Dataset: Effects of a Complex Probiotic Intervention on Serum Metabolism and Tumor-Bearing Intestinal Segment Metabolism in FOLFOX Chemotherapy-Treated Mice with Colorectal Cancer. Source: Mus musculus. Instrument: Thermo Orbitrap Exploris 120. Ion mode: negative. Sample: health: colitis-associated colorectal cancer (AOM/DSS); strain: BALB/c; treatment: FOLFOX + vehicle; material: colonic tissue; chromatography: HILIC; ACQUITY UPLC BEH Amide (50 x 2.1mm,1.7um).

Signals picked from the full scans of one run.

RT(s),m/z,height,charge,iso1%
84,197.807,1.2e5,-,-
85,190.035,5.5e5,-,-
85,164.937,1.2e5,-,-
85,816.575,1.2e5,-,-
85,158.938,1.0e5,-,-
85,226.019,9.0e4,-,-
85,868.606,8.2e4,-,-
85,134.943,8.2e4,-,-
85,299.036,7.4e4,-,-
86,287.611,9.7e5,2,28
86,94.980,7.3e5,-,-
86,294.008,4.9e5,-,-
86,163.040,2.3e5,-,-
86,266.989,1.6e5,-,-
86,309.982,1.6e5,-,-
86,379.807,1.6e5,-,-
86,263.139,1.1e5,-,-
86,308.956,1.0e5,-,-
86,397.778,9.9e4,-,-
86,326.186,9.4e4,-,-
86,210.028,8.9e4,-,-
86,338.811,8.6e4,-,-
86,200.904,8.5e4,-,-
86,235.035,7.9e4,-,-
86,159.939,7.3e4,-,-
86,190.026,6.9e4,-,-
86,177.040,6.2e5,-,-
86,510.251,4.4e5,1,29
86,102.019,3.0e5,-,-
86,85.029,1.8e5,-,-
86,283.059,1.5e5,-,-
86,243.027,1.0e5,-,-
86,168.018,9.5e4,-,-
86,840.574,8.6e4,-,-
86,290.944,8.4e4,-,-
86,139.026,8.0e4,-,-
86,126.905,7.5e4,-,-
86,365.830,7.5e4,-,-
86,207.050,7.1e4,-,-
87,129.019,9.8e5,-,-
